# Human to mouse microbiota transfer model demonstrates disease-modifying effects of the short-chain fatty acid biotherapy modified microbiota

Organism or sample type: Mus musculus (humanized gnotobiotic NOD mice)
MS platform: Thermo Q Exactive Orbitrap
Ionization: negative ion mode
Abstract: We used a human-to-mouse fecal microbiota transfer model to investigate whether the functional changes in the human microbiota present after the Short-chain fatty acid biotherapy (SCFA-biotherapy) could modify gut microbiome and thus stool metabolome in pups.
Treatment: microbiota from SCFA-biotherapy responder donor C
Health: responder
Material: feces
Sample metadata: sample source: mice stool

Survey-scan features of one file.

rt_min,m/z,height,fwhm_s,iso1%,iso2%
8.40,99.0086,2.9e5,17,-,-
8.42,289.5659,5.4e5,15,-,-
8.42,224.0673,4.8e5,29,-,-
8.42,350.0721,3.7e5,14,-,-
8.42,308.1138,3.2e5,5,-,-
8.42,165.0438,3.2e5,11,-,-
8.43,103.0399,8.8e5,23,-,-
8.43,160.0331,6.0e5,14,-,-
8.43,371.0615,5.5e5,25,-,-
8.43,359.1147,5.2e5,18,-,-
8.43,313.1406,4.2e5,29,-,-
8.43,246.1429,3.5e5,8,-,-
8.43,183.0774,3.3e5,17,-,-
8.43,363.1214,3.1e5,13,-,-
8.43,283.0807,2.9e5,8,-,-
8.45,399.1008,1.4e6,12,-,-
8.45,154.0620,1.4e6,23,-,-
8.45,323.0979,8.4e5,26,-,-
8.45,440.1493,3.5e5,17,-,-
8.45,119.0348,3.4e5,26,-,-
8.46,201.0404,2.6e6,59,-,-
8.46,216.0510,2.0e6,19,-,-
8.46,579.1346,1.3e6,56,26,-
8.46,183.0297,1.1e6,17,-,-
8.46,385.1131,7.9e5,23,-,-
8.48,233.0125,4.7e5,16,-,-
8.48,300.1078,4.5e5,25,-,-
8.48,267.1237,4.3e5,48,-,-
8.48,277.1192,3.9e5,20,-,-
8.48,313.0920,3.4e5,25,-,-
8.48,191.0826,3.2e5,15,-,-
8.48,350.1247,3.1e5,5,-,-
8.49,283.0640,2.6e6,24,29,-
8.49,461.1078,7.8e5,27,-,-
8.49,157.0869,7.5e5,40,-,-
8.49,167.0460,5.7e5,21,-,-
8.49,210.0159,4.7e5,55,-,-
8.49,439.1722,3.6e5,16,-,-
8.49,295.0821,3.5e5,26,-,-
8.49,344.1824,3.4e5,19,-,-
8.49,372.1594,3.2e5,8,-,-
8.49,378.1658,3.0e5,18,-,-
8.51,295.1297,1.7e6,76,-,-
8.51,139.0511,3.2e5,19,-,-
8.51,346.1107,2.9e5,10,-,-
8.52,251.0559,1.6e6,19,-,-
8.52,192.0666,1.5e6,18,-,-
8.52,249.0879,1.3e6,19,-,-
8.52,243.0983,8.6e5,49,-,-
8.52,136.9912,8.3e5,12,-,-
8.52,169.0141,6.9e5,16,-,-
8.52,239.0671,3.2e5,25,-,-
8.54,155.0713,6.8e5,44,-,-
8.55,563.1513,1.4e6,17,28,-
8.55,111.0087,5.4e5,25,-,-
8.55,235.1189,4.1e5,46,-,-
8.55,184.0250,4.0e5,13,-,-
8.55,220.0283,3.7e5,25,-,-
8.55,489.1980,3.0e5,11,-,-
8.57,305.1155,3.7e5,10,-,-
8.57,210.0407,3.2e5,8,-,-
8.57,395.1572,3.1e5,5,-,-
8.57,319.1300,3.1e5,14,-,-
8.58,302.0813,1.5e6,18,-,-
8.58,190.0726,1.0e6,21,-,-
8.58,347.1132,4.7e5,17,-,-
8.58,183.0490,4.0e5,14,-,-
8.58,288.0817,3.4e5,13,-,-
8.58,284.0895,3.3e5,18,-,-
8.58,244.0462,3.2e5,6,-,-
8.60,178.0508,7.8e5,20,-,-
8.60,108.0453,3.6e5,35,-,-
8.60,253.0831,3.5e5,37,-,-
8.60,387.1402,2.9e5,10,-,-
8.61,371.1576,1.7e6,28,-,-
8.61,248.1037,1.5e6,17,-,-
8.61,206.9967,9.9e5,16,-,-
8.61,242.0776,5.7e5,71,-,-
8.61,290.0671,5.1e5,26,-,-
8.61,132.0665,4.2e5,12,-,-
8.61,617.7638,3.7e5,18,-,-
8.61,306.1459,2.9e5,14,-,-
8.63,128.0352,1.7e6,23,-,-
8.63,221.0124,1.1e6,16,-,-
8.63,262.1204,6.4e5,15,-,-
8.63,333.1089,4.6e5,13,-,-
8.63,212.1039,3.9e5,18,-,-
8.63,201.0880,3.4e5,23,-,-
8.63,116.9343,3.0e5,50,-,-
8.63,371.2662,3.0e5,24,-,-
8.64,156.0667,1.3e6,26,-,-
8.64,375.1305,5.4e5,14,-,-
8.64,248.0783,4.8e5,20,-,-
8.64,337.1402,4.6e5,69,-,-
8.64,421.1327,4.5e5,43,-,-
8.64,278.1026,4.1e5,26,-,-
8.64,275.0900,3.2e5,22,-,-
8.64,85.0294,2.9e5,6,-,-
8.66,163.0399,2.5e6,14,11,-
8.66,243.0434,1.1e6,18,-,-
8.66,156.0301,6.9e5,19,-,-
8.66,317.1147,5.3e5,26,-,-
8.66,129.0556,4.5e5,36,-,-
8.66,356.0935,4.0e5,16,-,-
8.66,397.1723,4.0e5,19,-,-
8.66,352.1514,3.9e5,20,-,-
8.66,137.0355,3.5e5,15,-,-
8.66,326.0880,3.5e5,11,-,-
8.66,283.0469,3.0e5,16,-,-
8.67,244.1298,1.8e6,57,-,-
8.67,287.0926,1.0e6,16,-,-
8.67,617.2627,5.5e5,26,-,-
8.67,342.1309,4.6e5,35,-,-
8.67,219.0876,4.6e5,96,-,-
8.67,116.0504,4.3e5,22,-,-
8.67,394.1138,3.2e5,9,-,-
8.67,238.0362,3.2e5,12,-,-
8.69,165.0416,2.8e6,16,-,-
8.69,125.0243,2.0e6,24,-,-
8.69,221.0931,7.6e5,24,-,-
8.69,162.0771,7.0e5,16,-,-
8.69,306.0983,4.2e5,8,-,-
8.69,247.0393,3.9e5,16,-,-
8.69,410.1468,3.8e5,20,-,-
8.69,309.1458,3.7e5,34,-,-
8.69,345.1779,3.5e5,36,-,-
8.69,227.1037,3.3e5,41,-,-
8.69,296.1260,3.2e5,5,-,-
8.69,235.0722,3.0e5,14,-,-
8.69,367.1250,2.9e5,13,-,-
8.71,139.0399,1.3e6,18,-,-
8.71,298.0927,1.1e6,16,-,-
8.71,238.0830,8.0e5,31,-,-
8.71,117.0192,4.9e5,20,-,-
8.71,203.1118,3.4e5,12,-,-
8.71,414.1407,3.2e5,30,-,-
8.72,350.1464,4.2e5,24,-,-
8.72,103.0035,3.9e5,11,-,-
8.72,96.0453,3.5e5,14,-,-
8.72,222.0771,3.1e5,8,-,-
8.72,281.0993,3.1e5,26,-,-
8.74,191.0018,1.0e6,12,-,-
8.74,357.1193,7.2e5,39,-,-
8.74,134.0471,7.0e5,17,-,-
8.74,179.0825,6.7e5,22,-,-
8.74,296.0766,4.9e5,22,-,-
8.74,292.1405,3.0e5,6,-,-
8.74,171.0775,2.9e5,22,-,-
8.75,198.0407,6.9e5,38,-,-
8.75,157.0506,6.3e5,24,-,-
8.75,421.1615,4.3e5,29,-,-
8.77,315.0656,2.1e6,17,17,-
8.77,149.0718,1.0e6,16,-,-
8.77,328.0705,4.7e5,17,-,-
8.77,220.1189,4.3e5,20,-,-
8.77,303.1447,3.6e5,32,-,-
8.77,209.0456,3.4e5,21,-,-
8.77,342.1495,3.0e5,9,-,-
8.78,202.1083,2.6e6,36,-,-
8.78,182.0822,5.4e5,13,-,-
8.78,273.1096,4.4e5,38,-,-
8.78,384.1303,4.1e5,15,-,-
8.78,401.1075,3.7e5,26,-,-
8.78,183.0773,3.4e5,15,-,-
8.78,300.1080,3.1e5,15,-,-
8.78,404.1743,2.9e5,12,-,-
8.80,383.1273,4.9e5,30,-,-
8.80,215.0667,4.0e5,55,-,-
8.80,254.1146,2.9e5,13,-,-
8.81,217.0828,1.1e6,46,-,-
8.81,398.1678,1.0e6,36,-,-
8.81,227.0229,4.2e5,34,-,-
8.81,225.1123,4.1e5,67,-,-
8.81,204.0330,4.0e5,30,-,-
8.83,206.0456,2.1e6,15,16,-
8.83,215.1287,9.9e5,16,-,-
8.83,153.0391,5.1e5,16,-,-
8.83,163.0502,4.7e5,21,-,-
8.84,87.0085,2.8e6,20,-,-
8.84,175.0247,1.7e6,15,-,-
8.84,276.1100,5.9e5,20,-,-
8.84,428.0850,5.1e5,20,-,-
8.84,432.1225,4.8e5,20,-,-
8.84,125.0436,4.1e5,101,-,-
8.84,205.0353,3.9e5,43,-,-
8.86,162.0488,2.1e6,22,-,-
8.86,205.0176,6.9e5,17,-,-
8.86,99.0450,5.2e5,51,-,-
8.86,116.0174,4.2e5,13,-,-
8.86,160.0402,3.7e5,16,-,-
8.86,222.1249,3.5e5,16,-,-
8.87,331.1020,7.2e5,26,-,-
8.87,385.1723,4.2e5,12,-,-
8.87,358.1982,2.9e5,40,-,-
8.89,160.0073,1.7e6,15,-,-
8.89,202.0290,8.5e5,15,-,-
8.89,331.1501,5.5e5,70,-,-
8.89,261.0618,5.0e5,81,-,-
8.89,159.0662,3.7e5,42,-,-
8.90,255.0986,1.7e6,18,-,-
